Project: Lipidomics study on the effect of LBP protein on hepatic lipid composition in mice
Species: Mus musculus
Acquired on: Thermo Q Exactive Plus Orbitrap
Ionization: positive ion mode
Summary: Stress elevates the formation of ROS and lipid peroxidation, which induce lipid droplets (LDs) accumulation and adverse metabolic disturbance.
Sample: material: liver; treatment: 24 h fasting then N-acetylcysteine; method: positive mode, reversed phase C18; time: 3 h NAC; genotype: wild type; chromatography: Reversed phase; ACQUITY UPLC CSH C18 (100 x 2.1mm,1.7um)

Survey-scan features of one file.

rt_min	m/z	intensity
13.99	625.576	8.4e5
13.99	681.578	7.5e5
13.99	922.726	6.3e5
14.01	843.730	1.2e7
14.01	694.634	1.8e6
14.01	557.456	1.2e6
14.01	798.637	1.0e6
14.01	631.563	9.8e5
14.01	699.589	8.1e5
14.01	865.714	7.0e5
14.05	673.574	1.3e6
14.08	905.833	7.2e5
14.10	980.277	4.9e6
14.10	1008.296	1.6e6
14.10	1007.289	1.4e6
14.10	664.660	1.4e6
14.10	1021.305	6.9e5
14.12	634.649	4.4e6
14.12	213.163	1.8e6
14.12	539.481	1.0e6
14.12	201.163	1.0e6
14.12	760.643	8.7e5
14.12	656.631	7.6e5
14.12	735.769	7.5e5
14.14	738.618	9.3e5
14.17	660.626	4.6e6
14.17	720.650	1.1e6
14.19	828.649	4.0e6
14.19	608.634	2.7e6
14.19	856.678	6.6e5
14.22	676.660	9.1e6
14.22	698.642	5.2e6
14.22	658.649	2.8e6
14.22	777.780	1.2e6
14.22	657.579	8.0e5
14.22	763.764	7.4e5
14.24	550.555	7.0e5
14.26	904.829	1.3e6
14.26	906.845	8.5e5
14.28	682.670	8.2e5
14.31	694.681	7.0e6
14.31	723.733	6.4e6
14.31	695.704	6.0e6
14.31	614.623	4.5e6
14.31	688.600	3.9e6
14.31	708.697	3.8e6
14.31	264.268	2.8e6
14.31	840.728	1.4e6
14.31	282.278	1.2e6
14.31	1338.234	8.4e5
14.31	369.351	7.7e5
14.33	740.612	1.3e6
14.33	301.227	1.2e6
14.33	1345.335	1.0e6
14.35	925.802	7.5e5
14.35	927.818	6.7e5
14.37	736.644	1.1e6
14.39	764.674	7.6e5
14.48	271.233	7.5e5
14.48	906.775	7.2e5
14.48	1058.821	6.6e5
14.51	854.695	3.4e6
14.51	699.534	2.5e6
14.51	896.747	2.2e6
14.51	599.555	2.2e6
14.51	495.346	1.6e6
14.51	657.487	1.5e6
14.51	210.168	1.4e6
14.51	453.299	1.2e6
14.51	1128.835	1.1e6
14.51	826.671	1.1e6
14.51	832.713	1.1e6
14.51	907.776	8.2e5
14.52	645.488	1.1e7
14.52	603.440	1.1e7
14.52	535.377	1.1e7
14.52	467.315	1.1e7
14.52	203.411	1.0e7
14.52	713.550	1.0e7
14.52	203.166	9.5e6
14.52	399.252	8.9e6
14.52	577.424	8.1e6
14.52	509.362	6.8e6
14.52	441.299	6.5e6
14.52	853.681	6.4e6
14.52	591.440	5.8e6
14.52	523.378	5.7e6
14.52	671.504	5.6e6
14.52	203.417	5.6e6
14.52	455.315	5.5e6
14.52	659.504	4.5e6
14.52	882.732	4.4e6
14.52	868.715	4.1e6
14.52	373.237	3.8e6
14.52	777.618	3.7e6
14.52	237.112	3.5e6
14.52	331.189	3.3e6
14.52	507.346	3.0e6
14.52	327.304	3.0e6
14.52	263.127	2.8e6
14.52	477.445	2.7e6
14.52	481.330	2.5e6
14.52	549.393	2.5e6
14.52	763.601	2.5e6
14.52	1612.228	2.4e6
14.52	259.241	2.4e6
14.52	575.408	2.3e6
14.52	387.252	2.3e6
14.52	521.362	2.2e6
14.52	439.283	2.1e6
14.52	897.753	2.0e6
14.52	617.456	2.0e6
14.52	589.425	2.0e6
14.52	838.669	1.9e6
14.52	545.507	1.9e6
14.52	273.257	1.9e6
14.52	251.127	1.8e6
14.52	395.367	1.8e6
14.52	319.190	1.8e6
14.52	727.565	1.7e6
14.52	341.319	1.7e6
14.52	563.409	1.7e6
14.52	409.382	1.6e6
14.52	685.519	1.6e6
14.52	427.284	1.6e6
14.52	631.472	1.6e6
14.52	231.210	1.5e6
14.52	381.351	1.4e6
14.52	245.226	1.4e6
14.52	217.195	1.3e6
14.52	204.399	1.3e6
14.52	465.445	1.3e6
14.52	367.335	1.2e6
14.52	313.288	1.2e6
14.52	885.595	1.1e6
14.52	271.241	1.0e6
14.52	333.205	1.0e6
14.52	210.419	1.0e6
14.52	585.538	9.3e5
14.52	449.414	9.0e5
14.52	381.242	8.1e5
14.52	210.424	7.0e5
14.52	204.650	6.7e5
14.54	301.224	3.2e6
14.54	781.612	2.8e6
14.54	739.564	2.6e6
14.54	463.429	2.3e6
14.54	413.268	1.3e6
14.54	210.174	1.1e6
14.54	231.101	8.6e5
14.54	612.558	7.6e5
14.54	911.727	6.7e5
14.56	204.404	6.6e5
14.58	793.556	6.5e5
14.60	646.649	5.5e6
14.60	1439.974	1.0e6
14.63	686.641	6.4e6
14.63	765.525	1.0e6
14.63	879.740	8.7e5
14.65	201.163	9.0e6
14.65	553.497	8.7e6
14.65	227.179	4.9e6
14.65	821.715	3.9e6
14.65	214.172	1.8e6
14.65	552.488	1.7e6
14.65	825.674	9.5e5
14.65	241.195	9.2e5
14.65	622.649	9.0e5
14.65	210.133	8.8e5
14.65	551.482	8.8e5
14.65	990.754	8.8e5
14.65	696.694	8.2e5
14.65	883.770	8.1e5
14.65	200.151	7.9e5
14.65	673.629	7.2e5
14.65	215.179	6.6e5
14.65	903.740	6.3e5
14.66	268.942	1.3e6
14.66	267.211	1.2e6
14.66	1128.971	1.2e6
14.66	1469.941	1.2e6
14.66	391.283	1.1e6
14.68	1447.961	2.8e6
14.68	881.753	9.5e5
14.68	864.762	9.3e5
14.70	597.487	2.6e6
14.70	1488.987	1.5e6
14.70	762.659	1.2e6
14.73	557.456	2.0e6
14.75	1054.296	4.1e6
14.75	940.738	1.1e6
14.75	914.721	9.5e5
14.75	1082.315	9.3e5
14.75	1034.813	8.7e5
14.77	1464.988	1.0e7
14.77	686.641	8.6e6
14.77	647.503	7.3e6
14.77	1497.977	6.8e6
14.77	765.780	4.9e6
14.77	794.643	4.3e6
